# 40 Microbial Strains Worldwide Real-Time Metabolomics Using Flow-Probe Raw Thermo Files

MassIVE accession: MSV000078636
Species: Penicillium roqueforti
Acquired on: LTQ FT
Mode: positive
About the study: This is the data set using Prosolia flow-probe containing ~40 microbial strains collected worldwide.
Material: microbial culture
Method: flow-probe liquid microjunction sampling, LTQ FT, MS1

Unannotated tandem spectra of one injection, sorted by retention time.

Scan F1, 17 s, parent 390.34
164.97/3%, 190.93/2%, 193.00/66%, 193.97/7%, 198.06/7%, 204.94/9%, 261.17/2%, 320.11/3%, 322.12/100%, 323.10/18%, 334.09/30%, 335.11/6%, 373.13/3%

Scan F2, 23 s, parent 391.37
164.97/3%, 190.95/2%, 192.99/70%, 193.96/8%, 198.01/8%, 205.00/9%, 261.04/2%, 320.07/3%, 322.10/100%, 323.08/21%, 324.09/3%, 334.10/30%, 335.12/6%, 373.10/3%

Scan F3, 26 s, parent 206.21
80.69/20%, 85.84/11%, 104.92/4%, 121.90/76%, 123.01/6%, 146.77/100%, 147.92/4%, 161.93/4%, 177.05/4%, 189.04/3%, 189.99/2%

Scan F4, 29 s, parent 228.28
69.92/2%, 134.92/18%, 136.05/3%, 137.04/4%, 148.99/17%, 151.01/5%, 158.91/8%, 159.96/14%, 160.95/4%, 169.05/4%, 171.02/5%, 179.11/13%, 181.06/8%, 182.04/12%, 184.06/4%, 184.96/3%, 191.13/14%, 192.09/2%, 199.09/3%, 209.07/100%, 210.00/38%, 211.00/46%, 212.01/4%, 213.92/48%

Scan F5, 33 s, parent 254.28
194.04/100%, 195.01/96%, 196.03/11%, 196.75/11%, 212.08/6%, 220.00/6%, 235.13/3%, 236.03/3%, 237.04/85%, 238.05/11%

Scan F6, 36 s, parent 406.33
184.04/6%, 207.07/2%, 236.13/2%, 259.01/5%, 320.06/15%, 321.11/7%, 332.20/4%, 336.15/2%, 337.04/5%, 338.11/43%, 339.08/16%, 350.14/2%, 361.14/5%, 387.17/4%, 388.10/100%, 389.11/43%, 390.14/5%

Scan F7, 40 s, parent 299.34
196.10/5%, 209.09/2%, 232.01/3%, 239.07/100%, 240.09/19%, 253.97/3%, 271.12/3%, 281.00/11%, 282.15/4%

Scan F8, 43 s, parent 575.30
382.20/22%, 383.29/5%, 410.11/19%, 411.28/3%, 428.19/100%, 429.22/22%, 443.21/3%, 448.85/2%, 456.94/5%, 458.09/3%, 458.95/4%, 461.32/7%, 462.22/4%, 506.75/6%, 515.14/5%, 516.14/4%, 516.93/2%, 517.99/2%, 528.92/5%, 537.98/3%, 538.96/9%, 556.14/7%, 557.17/8%, 558.27/11%

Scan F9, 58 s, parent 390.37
191.08/2%, 192.96/66%, 194.12/4%, 198.14/6%, 205.08/13%, 206.05/6%, 217.00/5%, 259.09/4%, 264.87/8%, 272.00/6%, 272.94/5%, 274.04/3%, 274.82/2%, 320.31/3%, 322.15/100%, 323.18/27%, 333.19/3%, 334.18/31%, 335.23/5%, 345.19/5%, 354.90/5%, 371.29/10%, 372.20/6%, 373.20/17%

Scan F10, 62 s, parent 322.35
139.99/3%, 162.05/4%, 162.95/4%, 165.01/3%, 190.99/11%, 192.97/100%, 194.08/12%, 206.05/4%, 206.86/13%, 210.90/5%, 251.14/7%, 254.97/10%, 262.99/2%, 264.17/4%, 265.08/3%, 277.17/11%, 278.15/5%, 279.13/3%, 287.13/3%, 293.09/2%, 303.15/39%, 304.13/19%, 305.04/44%, 306.16/4%

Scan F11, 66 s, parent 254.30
176.98/3%, 194.03/93%, 195.01/100%, 196.02/13%, 196.96/14%, 198.09/2%, 199.07/2%, 209.10/2%, 211.14/3%, 212.06/8%, 213.19/3%, 220.12/6%, 225.15/3%, 227.15/4%, 235.06/7%, 236.09/5%, 237.03/96%, 238.02/12%

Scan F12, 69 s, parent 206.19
80.80/18%, 85.85/10%, 94.97/4%, 104.96/4%, 108.99/5%, 111.00/4%, 118.99/3%, 120.96/7%, 121.90/40%, 123.01/8%, 133.02/4%, 133.99/2%, 135.03/12%, 136.99/5%, 145.01/2%, 146.81/100%, 147.86/4%, 149.06/16%, 150.02/2%, 150.97/6%, 159.12/3%, 161.08/6%, 162.06/3%, 163.00/8%, 165.01/4%, 177.00/18%, 178.07/3%, 178.96/6%, 187.10/18%, 188.07/5%, 189.02/37%, 189.98/3%, 190.89/26%, 192.08/4%, 192.98/3%

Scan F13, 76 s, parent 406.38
184.15/7%, 192.04/5%, 193.08/38%, 205.04/5%, 214.14/2%, 258.97/19%, 289.00/4%, 290.00/4%, 290.95/2%, 320.15/3%, 322.20/37%, 323.11/7%, 336.18/36%, 337.14/6%, 338.13/80%, 338.97/50%, 348.97/4%, 350.19/25%, 361.00/17%, 362.23/3%, 376.26/32%, 377.22/5%, 377.95/2%, 387.22/17%, 388.17/100%, 389.21/51%, 390.24/3%

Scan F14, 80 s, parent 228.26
88.88/3%, 102.96/4%, 104.83/21%, 135.04/2%, 149.01/2%, 150.90/100%, 159.06/2%, 171.09/3%, 173.11/2%, 185.03/3%, 191.12/3%, 201.12/2%, 209.05/16%, 210.11/7%, 211.13/9%, 212.10/3%, 214.07/4%

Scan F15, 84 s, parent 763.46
282.14/21%, 283.14/30%, 343.18/5%, 416.18/5%, 430.97/23%, 447.04/24%, 501.31/11%, 504.87/10%, 507.09/16%, 629.27/5%, 636.77/11%, 646.54/39%, 647.17/35%, 648.15/73%, 694.58/48%, 703.28/100%, 704.19/18%, 715.36/5%, 716.84/27%, 735.19/24%, 739.49/28%, 740.04/11%, 740.64/17%, 744.47/52%, 745.09/5%, 745.66/51%, 746.55/5%

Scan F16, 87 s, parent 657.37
449.40/4%, 520.82/5%, 540.06/8%, 542.05/4%, 556.33/98%, 557.39/31%, 588.82/14%, 593.14/4%, 595.43/34%, 596.34/17%, 598.36/3%, 608.05/4%, 610.97/33%, 612.12/15%, 613.37/25%, 614.41/5%, 620.09/7%, 621.01/15%, 621.62/10%, 633.71/21%, 638.45/38%, 639.33/100%, 640.38/30%

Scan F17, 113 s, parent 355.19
266.95/100%, 268.05/24%, 269.00/5%, 284.84/96%, 285.94/22%, 339.10/8%, 340.13/2%

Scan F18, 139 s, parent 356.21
148.01/3%, 237.04/4%, 239.00/2%, 258.97/27%, 266.94/83%, 267.97/24%, 269.05/20%, 271.00/3%, 284.29/7%, 284.93/100%, 286.03/23%, 286.95/22%, 287.93/5%, 288.91/7%, 296.01/3%, 297.01/9%, 298.05/4%, 299.00/9%, 311.00/7%, 312.86/8%, 319.00/2%, 321.09/2%, 337.13/13%, 338.20/12%, 339.17/19%, 340.22/4%, 341.10/3%

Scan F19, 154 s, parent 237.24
132.81/100%, 133.83/3%, 146.85/6%, 163.00/3%, 165.91/3%, 166.88/5%, 174.96/2%, 176.81/18%, 190.86/11%, 192.01/2%, 194.01/8%, 199.96/3%, 208.00/6%, 209.03/5%, 218.09/3%, 218.89/25%, 219.94/4%, 222.02/4%

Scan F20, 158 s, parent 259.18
103.90/3%, 154.83/100%, 189.04/3%, 198.78/45%, 199.87/17%, 200.77/20%, 202.05/3%, 203.04/3%, 222.83/8%, 231.13/2%, 240.07/5%, 241.02/10%

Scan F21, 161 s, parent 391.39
164.99/2%, 190.97/2%, 193.01/62%, 193.99/7%, 198.08/7%, 204.97/10%, 264.76/3%, 320.11/3%, 322.14/100%, 323.10/22%, 324.08/3%, 334.11/28%, 335.11/6%, 354.97/3%, 373.10/3%

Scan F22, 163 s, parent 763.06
402.17/14%, 430.04/12%, 447.13/28%, 501.22/11%, 588.22/11%, 626.53/21%, 629.15/17%, 630.30/11%, 634.60/15%, 635.59/12%, 636.65/37%, 643.75/26%, 644.68/32%, 645.83/43%, 646.85/100%, 648.05/51%, 693.65/19%, 694.53/78%, 702.94/56%, 703.45/50%, 704.38/55%, 705.69/14%, 715.74/24%, 716.75/30%, 725.68/16%, 726.45/29%, 727.21/11%, 735.21/42%, 736.37/13%, 738.70/20%, 739.26/15%, 739.91/19%, 743.46/29%, 744.21/25%, 744.85/20%, 745.40/18%

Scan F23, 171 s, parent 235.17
69.79/7%, 98.70/13%, 109.87/42%, 110.84/3%, 137.88/12%, 148.98/3%, 161.96/54%, 162.97/6%, 165.91/100%, 166.88/10%, 173.94/7%, 174.92/3%, 175.94/6%, 177.02/4%, 178.99/12%, 187.97/4%, 189.05/2%, 189.95/19%, 190.99/8%, 191.95/3%, 199.87/6%, 206.04/2%, 207.03/61%, 208.02/9%, 215.96/4%, 217.04/31%, 217.98/8%

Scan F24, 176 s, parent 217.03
80.69/100%, 90.72/16%, 148.81/11%, 158.81/4%, 197.95/2%, 198.97/7%

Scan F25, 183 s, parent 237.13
132.83/100%, 133.83/3%, 146.83/5%, 163.06/2%, 165.94/2%, 166.94/4%, 174.86/2%, 176.80/17%, 190.85/10%, 194.02/6%, 199.87/3%, 208.04/4%, 209.02/3%, 218.03/3%, 218.86/21%, 219.93/3%, 222.03/3%

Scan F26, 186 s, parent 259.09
103.93/3%, 154.83/100%, 198.78/41%, 199.90/21%, 200.77/16%, 202.09/2%, 222.78/8%, 240.10/5%, 240.99/9%

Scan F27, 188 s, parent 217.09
80.69/100%, 90.73/15%, 98.72/2%, 148.80/11%, 158.81/5%, 198.01/2%, 198.98/6%

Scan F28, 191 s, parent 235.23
69.84/7%, 80.71/2%, 98.71/15%, 109.89/44%, 110.98/3%, 137.85/12%, 149.00/2%, 162.01/52%, 162.99/7%, 165.91/100%, 166.90/10%, 173.91/6%, 174.90/2%, 176.04/6%, 176.93/4%, 179.02/10%, 188.02/4%, 189.01/2%, 189.94/21%, 190.98/8%, 191.95/3%, 199.94/7%, 207.01/65%, 207.98/10%, 216.06/3%, 217.05/29%, 218.02/9%

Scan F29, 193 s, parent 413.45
170.88/6%, 188.94/7%, 216.85/3%, 281.09/9%, 286.85/3%, 294.94/2%, 296.98/5%, 301.09/100%, 302.08/16%, 344.51/20%, 345.02/4%, 348.22/3%, 353.03/3%, 354.05/3%, 354.91/10%, 356.01/3%, 366.92/4%, 376.81/5%, 378.06/6%, 394.18/5%, 395.14/7%, 396.15/13%

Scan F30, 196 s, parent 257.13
80.70/5%, 82.71/2%, 138.76/3%, 140.76/3%, 167.02/2%, 196.03/4%, 196.78/37%, 198.75/100%, 199.86/22%, 213.05/3%, 237.97/5%, 239.03/37%, 240.00/3%

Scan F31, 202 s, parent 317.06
154.97/7%, 198.90/4%, 257.12/4%, 257.96/11%, 258.91/2%, 260.04/7%, 261.18/3%, 280.86/100%, 281.94/7%, 298.13/5%, 299.21/25%, 300.15/4%

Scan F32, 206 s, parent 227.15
90.86/3%, 95.00/2%, 96.95/3%, 109.05/2%, 110.95/2%, 120.04/2%, 121.02/2%, 135.01/5%, 138.96/2%, 143.03/3%, 144.10/5%, 149.08/5%, 157.05/3%, 158.79/62%, 165.07/4%, 171.01/6%, 179.12/2%, 181.04/4%, 182.13/2%, 182.96/2%, 185.05/6%, 191.10/13%, 198.13/3%, 199.12/7%, 208.02/13%, 209.04/100%, 209.96/33%, 210.93/65%, 212.01/13%, 212.92/13%

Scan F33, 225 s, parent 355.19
266.97/100%, 267.95/22%, 268.93/6%, 284.84/98%, 285.84/23%, 338.96/8%, 339.99/3%

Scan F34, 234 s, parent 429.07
340.98/100%, 341.99/22%, 358.08/12%, 358.71/72%, 359.71/13%

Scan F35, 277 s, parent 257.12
80.69/5%, 138.86/3%, 140.75/3%, 195.99/3%, 196.78/39%, 198.76/100%, 199.86/22%, 212.95/2%, 237.95/5%, 239.06/36%, 240.04/4%

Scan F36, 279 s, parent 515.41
274.99/13%, 386.80/7%, 388.39/17%, 389.09/9%, 394.92/7%, 396.10/20%, 396.88/41%, 397.98/26%, 398.84/66%, 400.05/19%, 444.32/7%, 445.67/17%, 446.67/40%, 447.89/21%, 451.26/13%, 452.31/7%, 454.88/36%, 455.97/25%, 456.82/100%, 457.89/25%, 467.95/7%, 468.84/20%, 470.01/10%, 471.17/15%, 472.15/7%, 476.43/15%, 477.04/9%, 478.02/18%, 478.83/61%, 479.99/13%, 487.28/67%, 488.30/22%, 496.20/27%, 496.82/25%, 497.34/32%, 498.18/22%

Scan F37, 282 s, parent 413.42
170.85/6%, 188.93/6%, 214.03/3%, 217.01/6%, 254.15/3%, 280.97/13%, 284.88/3%, 286.96/5%, 288.08/2%, 294.96/3%, 295.90/2%, 296.90/8%, 297.98/4%, 301.08/100%, 302.08/16%, 324.09/2%, 344.18/10%, 344.80/18%, 348.24/2%, 352.15/3%, 353.04/4%, 354.09/5%, 354.94/14%, 356.06/7%, 366.90/5%, 368.12/4%, 369.15/3%, 370.10/3%, 376.90/6%, 378.21/9%, 394.23/13%, 395.19/12%, 396.16/21%, 397.20/2%

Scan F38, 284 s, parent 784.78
548.64/6%, 550.68/11%, 552.70/2%, 608.58/3%, 664.52/16%, 665.62/12%, 666.42/100%, 668.00/45%, 668.55/78%, 669.61/3%, 715.69/2%, 716.65/2%, 723.75/6%, 724.54/25%, 726.11/43%, 726.79/17%, 738.91/2%, 739.44/3%, 747.63/11%, 748.96/4%, 761.21/4%, 765.27/15%, 765.99/8%, 766.61/7%, 767.34/3%

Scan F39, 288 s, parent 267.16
128.93/4%, 148.87/2%, 149.97/4%, 150.83/3%, 151.97/4%, 182.09/2%, 198.75/100%, 200.03/4%, 202.98/88%, 204.06/3%, 205.94/14%, 206.83/29%, 207.91/5%, 208.82/56%, 219.97/3%, 221.08/4%, 223.00/10%, 224.04/2%, 238.03/3%, 239.04/3%, 248.09/18%, 249.04/35%, 250.05/6%, 250.92/9%, 251.94/3%, 252.95/2%

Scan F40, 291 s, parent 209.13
69.81/4%, 80.71/100%, 82.72/73%, 83.84/15%, 85.95/3%, 111.99/2%, 122.95/2%, 124.89/29%, 125.97/2%, 134.95/10%, 136.00/3%, 136.85/2%, 140.00/3%, 145.84/12%, 147.96/2%, 148.85/37%, 149.89/12%, 150.94/4%, 152.88/16%, 162.97/12%, 163.98/7%, 164.94/4%, 165.92/6%, 167.01/6%, 167.91/3%, 178.99/8%, 179.96/4%, 180.96/62%, 181.97/8%, 189.90/8%, 190.98/37%, 191.98/15%, 192.98/18%, 193.97/5%
